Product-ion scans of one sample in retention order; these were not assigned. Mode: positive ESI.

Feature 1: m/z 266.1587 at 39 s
73.0279 1
101.0588 1
103.0381 2
147.0649 1
175.0589 1
248.0887 2
248.1083 1
248.1244 1
266.1557 100

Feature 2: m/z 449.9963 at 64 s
59.0598 22
188.0689 4
193.0549 3
220.0408 4
221.0490 51
264.0308 7
265.0385 100
432.1387 4
449.9960 20

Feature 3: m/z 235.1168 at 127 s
111.0529 24
151.0381 64
161.0694 11
175.0737 11
175.0854 19
176.0694 8
189.0879 12
189.1017 10
190.0850 13
193.0974 12
203.0805 38
207.0770 11
207.0994 8
207.1146 14
216.9606 26
217.0963 100
217.1351 13
218.0794 10

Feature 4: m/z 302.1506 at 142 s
228.1213 1
274.1053 1
284.0911 1
284.1631 1
302.1481 100

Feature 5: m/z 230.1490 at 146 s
170.1165 1
184.0955 1
184.1320 1
198.1478 10
202.0847 2
202.1207 1
212.1625 1
230.1501 100

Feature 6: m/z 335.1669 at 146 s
185.0261 1
203.0364 1
243.1114 1
245.1296 1
271.1091 1
272.0906 1
273.1220 1
275.1059 1
289.1174 6
290.0990 1
291.1328 1
299.1004 1
303.1327 3
307.1274 1
317.1134 8
317.1483 5
318.0964 1
335.1630 100

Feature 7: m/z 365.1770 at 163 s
347.1254 2
347.1654 36
348.1716 1
365.1747 100

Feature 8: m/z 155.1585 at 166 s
91.0534 17
92.0597 27
93.0657 2
95.0483 2
109.0641 2
121.0972 75
155.1581 100

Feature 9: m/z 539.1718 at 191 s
59.9076 41
73.0923 33
129.1075 36
155.0683 46
169.0741 100
184.0728 36
197.0793 36
234.2782 43
315.0901 36
367.0682 35
382.7001 35
419.2224 35
476.3397 34
489.9965 34
490.1804 34
499.4228 35
521.1215 78
521.1514 34

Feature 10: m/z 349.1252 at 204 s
206.1166 14
289.1210 22
291.1292 70
303.1282 10
311.1641 9
317.1093 14
317.1464 19
331.1254 100
331.1627 27

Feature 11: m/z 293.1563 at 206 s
105.0327 4
153.1093 2
171.1197 87
172.1232 6
275.1452 6
293.1557 100

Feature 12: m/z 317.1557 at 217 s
317.1548 100
317.1832 2
317.2191 1

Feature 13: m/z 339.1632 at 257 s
117.0536 100
161.0950 8
215.1042 9
233.1145 12
243.1019 6
257.1143 8
261.1090 14
265.1224 8
275.1243 13
279.1266 8
279.1317 8
293.1477 15
297.1465 7
303.1171 8
307.1283 14
311.1324 10
311.1646 7
321.1424 22

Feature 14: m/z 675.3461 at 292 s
75.0376 5
176.1060 25
177.1099 4
206.1163 3
216.1010 1
234.1114 3
293.1478 1
601.3445 23
602.3477 10
603.3514 2
675.3446 100

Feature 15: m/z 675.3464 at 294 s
75.0375 5
93.0694 1
125.0581 2
127.1212 2
176.1059 22
177.1135 2
206.1172 3
216.1010 1
285.2161 1
345.1837 1
389.4333 2
431.7382 1
446.2577 1
474.8993 1
549.8106 1
601.3452 27
603.2940 1
675.3444 100

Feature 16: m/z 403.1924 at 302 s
344.2196 1
385.1645 1
386.1620 1
386.1961 1
403.1885 100

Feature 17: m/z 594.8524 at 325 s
345.1787 26
470.2618 100
507.1904 11
551.2150 4

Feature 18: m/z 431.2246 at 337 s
109.0639 1
297.1476 1
325.1418 1
325.1779 1
339.1561 1
353.1362 1
367.1526 2
367.1902 1
371.1448 2
371.1821 1
385.1597 2
385.2030 2
387.1783 2
395.1888 1
399.1447 2
413.1508 2
413.2000 2
431.2194 100

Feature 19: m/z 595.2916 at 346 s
567.2559 1
595.2899 100

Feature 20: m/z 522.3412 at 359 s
110.0957 42
111.0989 14
416.3114 3
417.3170 19
434.3239 11
435.3274 78
487.3219 16
504.3294 2
505.3326 100
506.3335 2

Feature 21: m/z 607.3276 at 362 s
113.0592 2
121.0639 2
143.1169 2
166.1231 2
184.0728 2
185.0229 2
195.1008 3
218.9680 2
219.1038 2
239.1408 2
255.1049 2
286.0892 2
316.2365 2
493.2396 2
527.2736 3
589.2571 1
597.7397 2
607.3292 100

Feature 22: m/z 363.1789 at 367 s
229.1203 4
243.1367 6
257.1142 5
257.1514 6
271.1315 6
271.1677 8
285.1466 9
299.1620 14
303.1573 9
317.1363 5
317.1719 18
319.1495 5
327.1560 10
331.1162 7
331.1490 5
345.1294 9
345.1667 22
363.1751 100

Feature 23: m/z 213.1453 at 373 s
157.1004 1
171.1160 1
181.0851 1
185.0946 1
185.1312 1
213.1447 100

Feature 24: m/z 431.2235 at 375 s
135.0803 1
148.0757 1
189.0909 1
297.1488 1
325.1785 1
339.1600 1
353.1739 1
367.1898 1
371.1458 1
371.1853 1
381.2881 1
385.1609 1
385.2004 1
387.1779 1
399.2980 3
413.1556 1
413.1953 2
431.2221 100

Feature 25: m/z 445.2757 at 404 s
84.0805 1
149.0963 1
163.1112 1
165.0911 1
177.0905 1
187.1114 1
208.2063 1
292.2626 2
381.2040 1
385.1996 1
399.1783 1
399.2167 1
401.1912 1
413.1561 1
413.1964 1
427.1628 1
427.2114 1
445.2737 100

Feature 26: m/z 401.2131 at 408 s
135.0805 2
203.1065 2
309.1484 3
313.1787 2
323.1277 2
327.1593 3
341.1388 3
341.1767 3
355.1887 5
357.1667 3
365.1733 3
369.1317 3
369.1674 3
383.1461 3
383.1830 5
383.2262 4
383.3041 5
401.2091 100

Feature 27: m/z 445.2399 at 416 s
109.0635 52
121.1003 61
145.1000 67
173.1309 52
187.1100 59
213.1257 51
255.1361 54
292.2634 80
325.1772 56
339.1565 68
367.1877 60
381.2015 70
385.1990 55
399.2137 66
401.1894 66
413.1933 61
427.1612 91
427.2153 100

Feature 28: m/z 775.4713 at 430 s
81.1006 4
108.9288 5
123.9694 5
184.0721 11
231.1020 4
394.0158 4
428.3252 5
434.8811 7
436.7110 5
475.7283 5
564.7004 5
661.4032 7
679.4221 16
691.7525 5
697.4371 79
739.4404 8
757.4588 100
775.4737 65

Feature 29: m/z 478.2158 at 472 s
112.1113 100
238.2153 8
332.2928 5
350.3033 50
478.2120 13

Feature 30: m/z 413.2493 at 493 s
121.1005 4
135.1162 3
145.1004 4
149.0953 3
191.1062 3
219.1000 3
225.1274 3
263.1636 4
277.1804 5
353.1747 5
353.2088 5
367.1882 3
367.2254 4
369.2036 5
381.1700 3
395.2220 6
395.2947 5
413.2442 100

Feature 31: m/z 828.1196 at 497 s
184.0718 3
346.1837 7
373.2072 3
386.2144 5
412.2308 2
466.2765 13
536.3180 100
538.3335 33
572.2943 6
664.2290 4
700.2061 2

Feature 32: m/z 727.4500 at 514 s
184.0720 5
387.2603 4
405.2751 7
512.3350 6
513.3369 8
530.3392 4
531.3427 3
659.3910 3
677.4112 20
678.4135 4
695.4216 100
696.4246 14
727.4565 21

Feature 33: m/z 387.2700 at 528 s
115.0779 3
145.1038 3
147.1194 2
159.1194 4
199.1506 6
209.1349 4
211.1468 2
213.1624 5
227.1416 8
227.1770 4
241.1932 3
259.1672 6
261.1833 4
275.1987 5
319.2397 8
337.2501 14
369.2763 100
387.2694 28

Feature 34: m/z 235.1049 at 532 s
111.0529 22
151.0382 55
152.0414 3
235.1049 100

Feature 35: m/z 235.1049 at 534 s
111.0527 17
151.0379 46
235.1046 100

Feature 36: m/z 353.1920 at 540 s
95.0846 9
107.0849 8
109.1004 9
121.1001 7
123.1161 8
145.1002 9
173.0958 7
197.0768 9
251.1406 8
293.1523 7
307.1674 14
307.2029 9
311.1619 7
325.2157 11
335.1613 9
335.1980 18
335.2359 13
353.1885 100

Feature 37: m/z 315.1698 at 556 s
114.9607 4
115.9669 2
153.1016 4
154.1078 52
155.1115 4
170.0849 94
171.0884 6
181.0859 2
186.1640 4
315.1696 100

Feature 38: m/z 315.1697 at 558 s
114.9605 2
153.1014 3
154.1076 35
155.1113 1
170.0846 67
171.0883 3
181.0855 2
186.1639 3
283.1126 2
315.1691 100

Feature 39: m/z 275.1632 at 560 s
257.1879 1
275.1623 100

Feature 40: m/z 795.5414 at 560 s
795.3547 1
795.5385 100
795.6666 3
795.7215 4
795.8007 2
795.8817 1

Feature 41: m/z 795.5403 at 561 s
795.3741 1
795.5374 100
795.6691 2
795.7202 3
795.8010 1

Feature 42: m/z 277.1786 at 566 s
137.0588 2
161.0584 5
161.0952 6
163.0742 13
165.0534 4
175.1102 5
179.0690 3
203.1051 9
217.1203 3
217.1570 3
219.1364 24
221.1156 40
235.1307 3
235.1674 9
259.1673 7
259.2039 2
263.0197 2
277.1800 100

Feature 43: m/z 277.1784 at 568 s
161.0589 2
161.0947 4
163.0743 6
165.0534 6
175.1108 4
193.1213 4
203.1054 7
217.1209 3
217.1578 3
219.1365 12
221.1158 50
231.1724 3
235.1677 10
245.1531 3
249.1807 2
259.1675 7
259.2043 4
277.1802 100

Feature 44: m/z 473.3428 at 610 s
109.1001 2
473.3401 100

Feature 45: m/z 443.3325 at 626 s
442.3210 2
443.2057 5
443.2762 14
443.3310 100
443.4415 1

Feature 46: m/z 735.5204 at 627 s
81.9461 1
735.5178 100

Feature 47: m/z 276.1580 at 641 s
202.1229 1
253.0054 1
276.1573 100

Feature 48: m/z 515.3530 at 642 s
514.3369 1
515.2441 39
515.3507 100
515.4603 2
515.4884 2
515.5300 1

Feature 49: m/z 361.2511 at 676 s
97.1006 100

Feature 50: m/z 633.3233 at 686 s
377.1923 1
475.3343 1
503.3672 1
513.3731 5
514.3789 1
546.4074 1
553.3647 1
573.4120 1
633.3218 100

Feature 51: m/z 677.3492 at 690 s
63.9545 1
109.9516 1
139.9281 1
179.9204 1
191.1130 1
369.0171 1
421.2145 2
429.3124 1
432.5123 1
446.3433 1
451.2956 1
466.3104 1
489.3531 1
505.3453 2
557.3970 4
602.8998 1
624.0573 1
677.3470 100

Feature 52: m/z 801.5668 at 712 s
89.0618 5
104.1065 1
439.2164 1
801.5639 100

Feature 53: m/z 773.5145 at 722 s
80.9174 4
85.9454 4
104.1062 11
132.1019 4
180.9574 5
185.0413 6
227.7846 4
313.2717 8
333.2408 9
385.1264 4
469.2729 38
475.8099 4
492.3209 4
497.3049 64
517.2733 60
545.3006 11
555.2130 4
773.5075 100

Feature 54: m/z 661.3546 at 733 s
73.0212 2
113.9812 2
119.0225 2
121.9075 2
139.0881 2
177.0441 2
185.9784 2
190.1575 2
195.1002 3
196.8461 2
201.1172 2
260.7527 2
282.9405 2
405.2256 3
489.3533 10
530.1197 2
567.8340 2
661.3527 100

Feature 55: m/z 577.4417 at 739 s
325.1600 12
326.1644 1
405.2220 3
447.3046 1
577.4402 100

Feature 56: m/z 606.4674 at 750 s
60.0287 6
79.9275 9
91.8878 7
106.0011 7
108.8846 6
112.9771 7
167.8551 7
334.2339 21
348.2478 100
516.9745 8

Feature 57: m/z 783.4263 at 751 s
87.0473 2
270.9837 10
273.1784 9
329.0254 5
555.2167 100
556.2203 18
783.4236 47

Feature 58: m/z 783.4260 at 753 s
87.0462 2
270.9838 11
273.1780 8
329.0247 5
555.2164 100
556.2195 23
783.4230 46

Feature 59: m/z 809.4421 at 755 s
89.9368 4
225.8588 2
249.0011 2
270.9838 12
273.1781 6
288.9926 2
299.1948 9
329.0228 7
333.8007 2
453.2762 3
555.2163 100
581.2314 53
583.4297 2
809.4390 88

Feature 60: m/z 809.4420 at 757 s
89.9366 4
230.9919 3
270.9842 13
273.1774 6
288.9933 2
299.1944 7
329.0245 6
555.2167 100
556.2208 7
581.2325 53
582.2313 4
809.4387 85

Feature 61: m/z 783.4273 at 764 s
87.0462 2
230.9926 2
270.9843 11
273.1785 9
288.9945 2
329.0258 5
555.2173 100
556.2206 21
783.4247 46

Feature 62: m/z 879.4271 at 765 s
67.0232 4
270.9840 15
321.1778 16
329.0269 12
501.2697 4
529.0948 2
577.1940 5
603.2167 100
879.4236 32

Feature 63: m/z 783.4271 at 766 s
270.9843 10
273.1785 8
288.9942 2
329.0258 5
555.2173 100
555.2898 3
555.3248 3
556.2211 21
783.4245 46

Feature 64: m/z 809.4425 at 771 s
73.8981 3
178.0756 3
192.0954 3
202.1668 3
239.9662 3
250.9295 3
270.9847 13
273.1772 6
299.1937 12
317.8251 4
329.0248 6
407.1956 3
555.2162 100
581.2324 66
609.2062 5
690.4014 3
728.3381 4
809.4389 89

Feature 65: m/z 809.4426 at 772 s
89.9368 4
116.1588 3
135.8260 3
154.9660 3
270.9837 17
273.1777 8
299.1925 14
328.3789 3
329.0255 11
454.7232 3
555.2177 100
556.5690 3
560.8156 3
581.2338 56
646.7180 3
716.7375 3
738.2415 3
809.4381 77

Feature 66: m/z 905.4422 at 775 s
64.9338 2
67.0235 4
69.9145 3
74.9242 2
119.0291 2
257.7763 2
270.9845 25
288.9954 4
321.1794 10
329.0250 16
347.1932 23
456.3716 2
570.9258 2
603.2162 100
629.2328 46
689.5038 2
905.4370 39

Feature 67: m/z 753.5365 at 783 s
89.1051 3
121.9916 3
122.0521 3
210.2171 3
240.2057 5
285.2395 6
286.2411 5
469.2765 16
470.2781 43
471.2801 35
496.2886 9
497.3003 13
498.3036 8
499.3067 10
524.3257 15
525.3267 15
607.9308 5
753.5341 100

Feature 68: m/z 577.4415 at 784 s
325.1599 13
326.1637 2
334.2321 3
335.2358 1
405.2209 2
406.2272 1
447.3055 1
577.4410 100

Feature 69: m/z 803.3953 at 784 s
63.9090 4
104.1269 3
118.8879 2
158.0876 2
233.1486 2
270.9842 21
273.1796 10
288.9945 6
293.1473 10
316.7325 2
329.0255 14
555.2167 100
575.1851 89
576.1873 2
666.5931 2
773.6385 2
803.3922 72

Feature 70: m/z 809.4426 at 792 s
51.9505 3
55.9033 3
136.1493 3
185.1139 3
193.9590 3
231.2894 3
257.1066 3
270.9834 18
273.1765 11
288.9938 4
299.1954 11
329.0251 10
483.8902 3
533.6135 3
555.2170 100
581.2327 93
737.1744 3
809.4393 94

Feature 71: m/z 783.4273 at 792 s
87.0469 2
248.9805 3
270.9847 10
273.1779 8
285.2418 4
311.2536 2
329.0257 5
453.2751 3
555.2169 100
555.3857 3
783.4235 45

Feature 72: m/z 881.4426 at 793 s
67.0242 6
97.9367 4
230.9924 2
270.9845 30
288.9941 5
321.1784 12
323.1937 15
324.1994 2
329.0251 16
357.2393 2
501.2766 3
603.2169 100
604.2213 19
605.2318 75
606.2354 12
881.4389 75

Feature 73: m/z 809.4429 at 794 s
77.9065 3
89.9369 5
270.9847 18
273.1797 14
285.2376 3
299.1939 11
315.1676 3
329.0255 10
343.9609 3
371.3391 3
407.0185 3
428.8779 3
487.8313 3
555.2164 100
581.2327 81
631.4215 3
673.2438 4
809.4395 90

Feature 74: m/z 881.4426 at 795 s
67.0243 5
97.9380 3
270.9841 32
271.9881 2
288.9936 6
321.1778 17
322.1814 4
323.1932 17
324.1996 3
329.0252 16
355.2228 2
501.2781 2
503.2926 3
603.2167 100
604.2202 34
605.2323 78
606.2355 22
881.4391 72

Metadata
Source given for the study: environmental samples
Acquired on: LTQ Orbitrap Elite
Material: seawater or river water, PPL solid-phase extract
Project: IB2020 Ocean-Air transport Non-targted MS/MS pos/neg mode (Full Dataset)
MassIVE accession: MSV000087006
